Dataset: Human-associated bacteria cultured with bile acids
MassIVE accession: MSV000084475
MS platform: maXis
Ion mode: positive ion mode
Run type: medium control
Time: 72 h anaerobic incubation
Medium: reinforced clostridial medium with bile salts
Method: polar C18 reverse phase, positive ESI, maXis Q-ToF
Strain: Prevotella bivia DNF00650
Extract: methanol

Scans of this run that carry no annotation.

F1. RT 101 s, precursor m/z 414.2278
mz	Abundance
84.0237	254
86.0405	292
86.0755	242
95.0412	196
110.0524	446
127.0708	790
129.0858	351
136.0563	306
141.0860	194
143.0661	188
143.1041	297
147.0652	249
155.0665	1000
156.0682	179
167.0730	204
169.0820	252
169.1189	169
171.0632	278
171.0999	170
183.1405	151
187.0622	164
187.0951	964
188.0973	230
228.1234	206
244.1160	284
286.1448	333
311.1724	155
414.2283	227

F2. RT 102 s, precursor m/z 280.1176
mz	Abundance
84.0243	27
84.0614	88
86.0761	32
87.0365	41
91.0348	281
103.0350	29
107.0309	27
110.0542	55
112.0046	101
116.0531	242
119.0320	164
120.0636	120
121.0661	26
129.0863	45
130.0177	43
130.0496	25
131.0340	32
136.0598	1000
137.0628	80
157.0513	27
158.0132	141
172.0612	42
175.0731	205
176.0779	33
182.0472	62
200.0579	211
221.0788	25
246.0627	26

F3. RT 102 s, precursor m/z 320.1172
mz	Abundance
83.0393	66
84.0257	208
84.0614	150
86.0767	652
88.0201	75
102.0369	336
105.0517	72
110.0538	235
112.0663	67
120.0629	151
124.0236	124
127.0719	76
129.0874	231
130.0479	179
132.0641	411
141.0525	307
142.0509	120
144.0645	526
159.0758	1000
160.0751	148
170.0456	283
173.1139	107
197.1158	114
199.1037	90
201.1125	76
211.0983	72
243.1447	68
303.0891	114

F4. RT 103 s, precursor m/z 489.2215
mz	Abundance
84.0248	409
84.0608	174
86.0415	215
86.0776	531
101.0539	303
102.0348	150
129.0868	364
130.0340	150
140.0560	180
141.0533	194
143.1018	129
147.1003	177
187.0936	182
203.0914	1000
204.0879	252
217.0712	285
225.1125	139
227.0576	145
231.0866	449
244.1205	207
245.0640	244
245.1055	494
247.1017	165
262.1290	365
346.1178	134
372.1819	135
373.1668	428
390.1922	159

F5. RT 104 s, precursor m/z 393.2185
mz	Abundance
84.0619	94
86.0423	62
86.0771	321
96.0249	130
97.0137	63
128.0901	153
129.0854	119
163.0952	67
164.0940	484
168.0863	138
171.0629	94
186.1003	90
196.0845	152
196.1205	239
212.1172	298
225.0762	85
230.1277	855
231.1291	148
231.1619	161
248.1379	81
263.1660	122
309.1723	1000
310.1765	129
339.1849	209
340.1898	75
355.1797	152
357.1950	358
358.1967	74

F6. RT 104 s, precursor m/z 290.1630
mz	Abundance
82.0455	131
84.0259	273
84.0599	534
86.0401	110
86.0767	1000
105.0284	131
110.0512	193
112.0698	239
120.0647	109
128.0527	130
129.0519	157
129.0856	495
130.0433	106
130.0708	128
131.0659	192
132.0859	607
133.0879	122
136.0627	157
143.1022	146
147.0971	114
157.0495	104
157.0844	128
173.1139	278
176.0747	195
219.1286	154
234.1066	107
244.1560	200
268.1292	131

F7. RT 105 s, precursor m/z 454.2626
mz	Abundance
84.0612	249
86.0764	101
110.0521	178
112.0690	83
127.0711	208
129.0858	821
136.0611	78
147.0592	124
155.0672	174
157.0932	86
169.1175	106
187.0939	150
193.0903	97
203.0921	85
215.1266	1000
216.1304	167
227.1291	96
229.1264	91
241.1263	94
244.1194	88
253.1650	89
275.1227	90
276.1277	91
337.1790	136
355.1906	109
356.1823	79
452.2092	113
454.2592	186

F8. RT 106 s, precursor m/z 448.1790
mz	Abundance
84.0236	169
84.0593	119
86.0760	353
102.0365	190
110.0548	219
129.0870	317
130.0469	604
132.0665	146
143.1028	98
147.0601	363
156.1001	116
159.0771	976
160.0775	144
170.0452	1000
171.0485	314
185.0438	266
187.0912	106
188.0797	119
215.0681	110
217.1177	230
227.1290	305
262.0939	339
285.0765	127
288.1940	119
295.1662	138
330.2070	700
338.1199	108
373.1872	99

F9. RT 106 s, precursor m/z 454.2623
mz	Abundance
84.0235	42
84.0598	219
86.0422	53
110.0543	111
116.0541	52
120.0662	79
127.0695	110
129.0860	373
145.0831	45
155.0659	43
169.1210	87
171.0647	96
173.0799	57
185.0857	59
209.0777	50
215.1276	1000
216.1290	114
229.1235	74
240.1251	82
241.1283	62
244.1180	97
254.1397	151
261.0727	47
275.1216	46
331.2135	49
337.1836	109
378.1345	56
454.2608	117

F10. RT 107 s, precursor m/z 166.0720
mz	Abundance
77.0167	46
79.0322	21
84.9399	109
91.0338	29
93.0526	30
95.0310	66
102.9315	28
103.0364	552
104.0383	58
105.0324	22
107.0311	42
119.0550	20
120.0635	1000
121.0660	109
122.0419	26
124.0739	20

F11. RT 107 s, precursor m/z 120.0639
mz	Abundance
77.0186	458
78.9644	120
79.0322	44
81.9167	30
82.0165	37
91.0362	338
92.0299	50
93.0314	56
93.0508	49
95.0306	180
96.9765	43
102.0271	132
103.0356	1000
104.0417	163
105.0276	166
105.0527	79
106.0615	28
117.0412	70
118.0464	35
118.0720	65
120.0630	286

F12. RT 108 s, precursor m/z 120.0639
mz	Abundance
76.9511	38
77.0180	473
91.0357	313
92.0422	46
93.0366	23
94.0524	32
95.0183	23
96.9757	59
102.0296	43
103.0360	1000
104.0380	102
105.0251	94
117.0412	33
120.0641	191

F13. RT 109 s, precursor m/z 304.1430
mz	Abundance
84.0600	285
85.0638	96
86.0772	1000
87.0790	58
99.0367	100
101.0882	56
104.0372	81
111.0565	73
114.0757	59
115.0712	73
120.0654	74
123.0986	69
127.0328	140
127.0729	74
129.0868	179
132.0855	362
143.1038	196
145.0454	338
147.0980	66
159.0981	452
170.0427	69
173.0380	80
185.1532	73
195.1007	63
240.1252	101
244.1571	86
245.1196	142
246.1225	66

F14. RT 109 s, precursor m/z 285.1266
mz	Abundance
81.0279	36
82.0314	50
83.0408	44
84.0230	47
84.0598	74
86.0771	94
93.0267	57
110.0538	1000
111.0560	92
116.0534	174
120.0641	283
127.0723	37
129.0842	70
130.0860	42
133.0470	32
143.1008	120
147.0648	36
166.0455	107
175.1035	31
197.0926	35
212.1069	291
213.1072	56
255.1006	33
257.1304	106
258.1306	54
267.1113	47
268.1098	41
285.1266	356

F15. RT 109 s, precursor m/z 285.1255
mz	Abundance
81.0240	21
82.0333	62
83.0414	28
84.0235	62
84.0596	40
86.0763	35
91.0327	22
95.0415	28
103.0351	37
109.0459	30
110.0535	1000
112.0696	22
116.0527	69
120.0641	277
121.0691	50
129.0865	23
130.0481	52
132.0659	27
136.0621	25
143.0999	29
166.0483	86
212.1054	180
213.1163	50
257.1258	62
258.1350	27
267.1130	34
268.0966	84
285.1252	320

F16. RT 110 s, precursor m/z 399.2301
mz	Abundance
84.0602	102
86.0768	477
88.0196	82
110.0526	157
112.0673	86
115.0681	184
116.0535	280
117.0548	94
127.0711	172
129.0825	185
136.0624	151
141.0846	103
152.0514	91
155.0674	151
158.0770	777
159.0615	92
166.0706	85
171.0683	75
175.1065	360
187.0902	107
195.1025	105
197.1163	886
198.1195	76
203.0623	81
357.2141	84
363.1476	122
382.2041	129
399.2310	1000

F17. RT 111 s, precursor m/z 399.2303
mz	Abundance
84.0222	71
84.0618	178
85.0113	70
86.0777	406
110.0540	142
112.0689	99
113.0533	74
115.0710	133
116.0524	154
127.0697	190
129.0510	140
129.0873	195
136.0606	154
141.0888	72
148.0397	78
154.0357	71
155.0661	199
158.0774	274
166.0733	90
175.1049	254
177.0586	74
187.0948	189
188.0831	79
197.1160	754
198.1167	203
225.1140	80
269.1187	92
399.2283	1000

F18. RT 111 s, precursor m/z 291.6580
mz	Abundance
84.0244	337
84.0609	222
85.0079	61
86.0400	99
86.0762	229
87.0811	83
110.0537	129
127.0693	61
129.0488	202
129.0864	1000
130.0522	60
131.0658	179
132.0833	124
143.1022	129
167.0688	61
169.1222	121
173.1177	80
185.0894	61
199.0814	70
212.1246	73
215.1278	459
216.1322	85
222.1142	85
225.1113	90
229.0404	69
240.1237	460
241.1235	70
254.1419	110

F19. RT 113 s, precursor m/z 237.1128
mz	Abundance
84.0609	91
86.0787	21
91.0356	35
103.0359	57
107.0295	22
110.0540	21
120.0638	1000
121.0671	115
129.0873	34
131.0294	30
149.0438	21
166.0725	101

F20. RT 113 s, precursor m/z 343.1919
mz	Abundance
84.0257	62
84.0594	56
86.0393	142
86.0761	196
110.0548	234
120.0640	98
121.0251	62
126.0390	56
127.0695	1000
128.0714	70
129.0862	239
130.0486	56
136.0620	58
155.0663	600
158.0762	53
171.0615	82
172.1007	56
175.1072	150
179.1058	52
183.1023	82
183.1367	147
195.1021	55
201.1096	72
211.1307	83
214.1122	64
226.1442	63
240.1174	51
244.1570	51

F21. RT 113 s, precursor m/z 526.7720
mz	Abundance
86.0766	501
110.0535	465
129.0887	160
138.0499	146
155.0668	141
203.0901	1000
209.1138	135
223.1435	376
224.1504	147
229.0925	137
230.1001	154
231.0886	204
237.1186	143
242.1368	271
244.1559	257
251.1398	224
269.1161	133
274.1310	137
293.1810	133
340.1883	135
341.2135	838
342.2101	166
361.1899	234
412.2234	141
424.7074	164
425.2108	135
426.2423	151
440.2174	150

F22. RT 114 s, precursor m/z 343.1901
mz	Abundance
84.0248	304
84.0608	184
86.0393	181
86.0767	258
102.0361	124
110.0535	315
112.0703	202
115.0686	95
116.0517	93
120.0649	101
121.0659	81
127.0696	1000
129.0866	199
130.0703	76
141.0864	62
143.1038	59
147.0990	77
155.0662	535
156.0680	134
156.0882	65
173.0796	94
183.0984	205
183.1365	213
201.1106	161
215.1235	68
244.1545	63
256.1385	67
286.1670	93

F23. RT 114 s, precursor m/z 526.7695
mz	Abundance
84.0260	116
84.0606	224
86.0772	101
110.0542	421
127.0712	72
136.0620	165
156.0624	90
166.0365	80
183.1361	113
203.0903	1000
223.1406	222
244.1581	139
251.1405	112
301.1583	77
327.1617	93
340.1932	82
341.2092	282
361.1898	84
367.1969	69
372.1864	71
379.2013	105
380.1982	78
396.2295	67
411.7260	84
424.7143	135
425.2189	140
501.2336	136
526.7716	132

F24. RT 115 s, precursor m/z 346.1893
mz	Abundance
81.0132	131
84.0246	706
84.0618	277
86.0766	319
102.0363	298
110.0539	125
116.0508	140
118.0679	196
127.0702	212
129.0486	121
129.0857	127
132.0839	185
138.0750	437
145.0833	105
146.0432	110
155.0672	181
156.0870	354
157.0840	490
170.0471	115
171.0619	231
173.0782	117
173.1119	159
183.0994	898
188.0550	128
189.0718	118
201.1115	1000
205.0841	181
262.1306	221

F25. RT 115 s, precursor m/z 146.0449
mz	Abundance
89.0190	34
90.0246	22
91.0348	927
92.0388	112
103.0350	36
115.0364	207
116.0381	72
117.0412	517
118.0477	1000
119.0502	85
127.0364	33
128.0323	32
142.0501	39
143.0579	366
144.0316	27
144.0642	438

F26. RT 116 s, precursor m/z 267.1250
mz	Abundance
75.0422	50
84.0262	33
84.0619	64
86.0750	50
91.0354	28
98.0377	27
103.0343	96
110.0540	61
118.0499	27
120.0639	1000
121.0677	100
131.0334	41
131.0696	43
136.0464	38
138.0488	37
146.0442	64
147.0982	41
149.0453	41
157.0906	25
158.0831	53
166.0711	287
175.1095	42
176.0989	33
183.1351	78
188.0607	59
211.1324	58
239.1440	26
257.0801	26

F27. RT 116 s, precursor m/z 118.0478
mz	Abundance
76.0098	29
77.0156	24
89.0189	209
90.0259	143
91.0348	1000
92.0382	117
103.0359	99
105.0250	29
115.0373	72
116.0354	30
118.0474	455

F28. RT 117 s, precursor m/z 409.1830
mz	Abundance
110.0528	22
118.0482	24
144.0649	30
146.0446	303
147.0480	62
159.0785	49
170.0466	25
188.0575	1000
189.0610	111
205.0852	205
206.0920	22

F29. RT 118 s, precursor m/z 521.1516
mz	Abundance
84.0243	117
86.0388	38
86.0765	52
100.0030	51
102.0370	87
104.9817	61
110.0537	41
129.0868	57
130.0349	62
146.0118	1000
147.0622	36
148.0092	36
148.0450	81
159.0743	40
188.0563	136
195.0616	54
197.1189	40
201.0792	59
205.0949	45
217.0537	493
218.0540	48
241.0708	158
242.0764	56
244.1186	150
244.1518	81
245.0481	192
259.0802	156
346.0927	54

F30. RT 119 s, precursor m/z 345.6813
mz	Abundance
84.0245	335
84.0607	338
86.0771	962
101.0545	120
102.0354	229
110.0533	133
116.0527	296
118.0704	136
127.0708	518
129.0520	199
129.0868	290
130.0712	261
132.0853	120
138.0746	148
147.0981	418
155.0660	690
155.1028	141
156.0886	196
157.0832	794
171.0640	222
173.1155	685
183.0999	854
184.1030	213
189.0735	168
201.1125	1000
205.0874	297
229.1108	152
262.1320	644

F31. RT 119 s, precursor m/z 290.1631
mz	Abundance
84.0250	344
84.0606	560
86.0775	931
110.0544	540
111.0581	129
115.0685	130
120.0636	154
129.0855	484
131.0658	344
132.0856	576
133.0950	105
137.0941	176
142.0559	125
143.1017	1000
157.0934	143
159.0598	495
182.0932	129
186.1212	150
189.1106	442
190.1197	132
192.0182	257
195.0098	134
209.0991	168
219.1532	125
231.1540	129
243.0322	129
257.0164	107
261.0430	192

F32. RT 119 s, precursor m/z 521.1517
mz	Abundance
84.0250	183
84.0599	60
100.0024	72
102.0376	186
104.9821	68
129.0865	64
130.0365	166
146.0118	1000
146.0426	63
147.0158	84
148.0162	49
148.0459	263
173.0800	51
187.0585	71
188.0566	109
189.0664	56
201.0759	52
205.0855	100
215.1270	80
217.0520	382
218.0549	68
241.0710	207
244.1163	71
244.1608	158
245.0495	391
253.0713	57
259.0812	209
344.1499	49

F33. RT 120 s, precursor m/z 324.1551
mz	Abundance
84.0254	210
86.0775	143
110.0537	127
112.0686	92
120.0635	562
129.0863	253
130.0336	76
131.0671	93
143.0992	79
144.0664	148
161.0922	78
173.0833	82
173.1156	77
177.0902	199
178.0770	137
198.0985	77
199.0654	78
212.1072	111
213.0712	135
213.1118	208
243.0333	82
250.1099	84
261.0534	129
269.1492	82
272.1278	1000
273.1314	104
292.1652	164
312.1862	81

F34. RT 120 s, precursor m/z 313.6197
mz	Abundance
84.0612	206
96.0661	129
101.0519	199
110.0552	572
120.0619	213
136.0599	1000
137.0661	122
152.0408	450
153.0522	149
156.0612	158
157.0962	179
169.1214	199
180.0958	186
185.0848	127
202.0736	186
213.1124	131
225.1126	127
226.0584	147
227.0354	195
240.1292	136
245.0280	177
247.0904	156
252.0975	140
255.1289	165
257.1455	186
278.0978	199
285.1758	131
290.1393	201

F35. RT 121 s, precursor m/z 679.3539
mz	Abundance
110.0545	471
148.0443	138
155.0793	176
186.1133	148
201.1112	107
205.0847	222
230.1272	112
244.0840	202
244.1192	727
249.0845	209
266.1120	623
267.1208	269
271.1676	168
291.0986	138
293.1412	254
305.1206	135
323.1444	591
333.1382	120
341.1672	142
373.1924	209
408.2290	675
411.2158	108
420.1721	129
434.1843	144
436.2236	1000
437.2267	342
476.2102	110
679.3457	686

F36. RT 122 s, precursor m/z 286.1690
mz	Abundance
82.9394	156
83.0443	138
84.0616	824
86.0779	226
101.0526	124
102.0368	122
105.0498	131
110.0522	578
120.0623	129
127.0702	1000
128.0535	196
129.0843	794
136.0613	305
139.0698	178
141.0890	228
143.1023	583
153.0468	131
155.0666	442
159.0658	147
162.0642	120
165.1035	126
167.0524	133
175.1053	131
229.1454	422
230.1466	126
267.1846	192
269.0350	122
279.0573	264

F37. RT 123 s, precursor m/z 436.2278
mz	Abundance
84.0245	137
86.0760	422
102.0336	110
110.0550	641
127.0709	132
129.0860	183
130.0696	130
132.0843	156
140.0663	171
143.0585	132
146.0429	351
147.0404	127
155.0749	156
159.0623	154
171.0652	108
187.1261	217
188.0584	1000
189.0599	230
197.0908	180
199.0934	183
203.0908	151
205.0839	342
218.0398	134
226.1057	122
249.1093	129
257.1459	114
261.1172	132
420.1886	134

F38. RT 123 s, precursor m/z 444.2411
mz	Abundance
86.0768	314
87.0338	46
101.0523	29
102.0353	28
110.0528	48
127.0717	73
129.0874	100
130.0341	229
133.0436	128
141.0855	28
147.0609	374
148.0671	49
166.0738	30
169.1200	61
173.1154	203
185.1508	78
186.1562	42
197.1188	41
199.0882	31
201.1116	53
213.0757	374
213.1414	28
227.0929	132
230.1030	1000
231.1079	133
244.1193	854
245.1266	93
376.8565	31

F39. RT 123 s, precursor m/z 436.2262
mz	Abundance
83.0359	53
84.0235	59
86.0768	81
102.0359	102
110.0546	161
129.0878	135
130.0297	66
136.0609	62
140.0566	66
144.0657	50
146.0441	282
147.0510	65
153.0588	71
188.0573	1000
189.0610	197
190.0604	102
193.0863	63
205.0848	184
210.0756	49
211.0928	43
215.1342	45
241.0568	48
249.0886	43
306.1087	64
328.2268	44
365.1766	55
434.1638	48
436.2259	45

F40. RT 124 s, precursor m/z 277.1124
mz	Abundance
84.0592	109
85.0188	73
86.0415	109
86.0771	149
91.0371	149
100.0037	1000
103.0364	88
107.0294	122
110.0517	218
112.0042	625
112.0717	73
120.0645	642
127.0704	127
129.0873	96
130.0132	246
130.0399	123
131.0466	88
136.0610	291
146.0115	336
146.0477	96
147.0199	115
158.0121	673
166.0725	302
177.0904	144
187.0934	95
195.0751	110
205.0850	127
259.1367	186

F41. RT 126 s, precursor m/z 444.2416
mz	Abundance
84.0608	40
86.0764	198
87.0371	25
101.0523	23
110.0541	22
115.0673	25
127.0691	22
129.0496	21
130.0341	223
131.0382	21
133.0458	25
147.0613	630
148.0654	35
149.0673	26
155.0663	26
173.1145	338
174.1158	38
185.1524	30
201.1102	24
213.0759	53
227.0908	159
230.1023	155
244.1195	1000
245.1220	84

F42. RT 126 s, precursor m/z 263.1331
mz	Abundance
84.0252	55
84.0606	126
86.0766	1000
87.0783	42
102.0349	70
104.0325	43
110.0552	47
119.0311	46
120.0615	115
122.0445	51
124.0282	44
129.0858	113
130.0365	34
130.0711	72
133.0164	73
139.0365	70
142.0334	32
147.0937	34
150.0439	64
157.1154	43
166.0694	52
167.0667	187
173.1145	43
187.0958	44
190.1133	33
195.0629	78
219.0830	33
244.1567	77

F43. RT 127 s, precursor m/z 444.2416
mz	Abundance
84.0246	51
84.0617	25
86.0407	23
86.0762	240
87.0347	31
115.0695	52
128.0905	25
129.0862	33
130.0330	225
131.0363	32
133.0446	34
147.0612	650
148.0619	36
171.0627	32
173.1146	367
174.1180	35
185.1534	29
201.1118	21
213.0751	45
227.0919	140
228.0931	25
230.1017	115
231.1042	27
244.1188	1000
245.1209	77

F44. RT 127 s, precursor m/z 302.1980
mz	Abundance
84.0603	133
86.0387	97
86.0768	1000
87.0804	64
101.0577	64
110.0527	115
112.0974	75
113.0532	136
114.0749	78
115.0685	66
120.0627	133
127.0730	139
129.0831	65
145.0797	109
167.0815	61
171.1012	59
179.0692	65
183.0991	182
186.1077	74
187.1074	95
187.1268	104
189.1097	202
199.1642	115
217.1233	61
245.1203	95
254.1470	72
281.0937	103
288.1371	60

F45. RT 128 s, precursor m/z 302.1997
mz	Abundance
84.0246	118
84.0600	105
85.9861	44
86.0430	120
86.0768	1000
87.0802	96
100.0561	49
101.0529	65
102.0327	50
113.0521	136
115.0680	56
116.0528	59
127.0695	63
128.0916	50
129.0862	172
130.0781	47
132.0904	92
138.0565	49
145.0811	59
157.0586	48
171.0618	54
189.1087	44
195.1382	52
198.1105	49
199.1636	47
214.0931	47
217.1303	62
245.1227	76

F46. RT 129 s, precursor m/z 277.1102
mz	Abundance
84.0240	157
84.0602	352
84.9388	135
86.0777	391
91.0341	320
100.0034	972
110.0531	282
112.0041	1000
112.0696	93
115.0368	133
116.0935	95
120.0635	897
124.0275	98
129.0835	185
130.0159	619
136.0606	337
142.0543	175
146.0129	342
153.0961	87
155.0731	123
158.0127	802
166.0735	98
167.0588	90
175.0723	95
182.0540	87
198.1154	104
231.1342	123
259.1353	196

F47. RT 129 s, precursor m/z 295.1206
mz	Abundance
84.0249	351
84.0597	124
84.9410	42
86.0780	53
95.0279	54
95.0418	66
102.0377	78
103.0365	48
107.0305	74
110.0526	90
110.0777	42
120.0633	1000
121.0672	77
129.0864	78
130.0911	94
136.0597	41
157.0940	37
166.0706	331
171.0620	50
187.0935	70
194.0676	37
219.1516	50
228.8872	44
231.0982	175
248.1379	72
250.0346	51
258.1250	59
276.1523	42

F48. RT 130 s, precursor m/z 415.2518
mz	Abundance
86.0407	96
86.0777	475
110.0567	274
128.0028	75
129.0859	184
130.0474	88
134.0858	85
136.0609	102
143.0429	105
147.0985	86
166.0801	77
169.1224	75
175.1024	86
178.0542	71
185.1557	154
195.0684	91
199.0973	104
199.1694	77
203.0923	1000
229.1079	143
245.1238	117
258.1302	141
291.1253	107
308.1267	82
325.1590	72
337.0313	71
364.1630	79
410.6757	79

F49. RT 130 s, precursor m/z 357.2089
mz	Abundance
84.0260	306
84.0611	802
85.0668	116
86.0776	1000
110.0555	355
115.0681	143
127.0699	435
129.0852	549
130.0467	201
136.0583	178
139.0383	117
139.9860	166
143.0980	125
155.0678	733
156.0687	117
167.1015	105
171.0991	188
173.0794	111
174.1202	168
209.1105	113
210.1460	131
213.0778	146
227.1065	119
231.0836	128
245.1046	227
263.1022	116
300.1294	128
339.1947	116

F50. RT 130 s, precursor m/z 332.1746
mz	Abundance
81.0146	172
84.0622	400
85.0274	203
86.0773	1000
96.0247	182
100.0044	233
102.0366	672
110.0524	285
115.0667	174
116.0531	418
120.0671	208
129.0865	208
130.0333	195
130.0704	344
132.0866	521
136.0580	213
142.0691	192
155.0683	264
159.0781	182
170.0489	172
173.0773	313
175.1062	231
183.1354	220
187.0970	541
217.1046	415
249.0908	228
255.0918	249
323.1425	195

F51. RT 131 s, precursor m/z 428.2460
mz	Abundance
84.0227	127
84.0626	124
86.0775	252
102.0367	91
110.0534	250
112.0720	81
113.0538	72
114.0485	269
115.0702	130
120.0628	142
127.0699	93
129.0854	163
130.0315	246
140.0545	71
143.0655	135
147.0606	596
155.0704	81
157.1195	198
159.0599	73
183.1384	94
203.0908	80
217.0811	71
226.1070	79
227.0926	96
244.1186	1000
245.1208	187
301.0328	70
322.1548	70
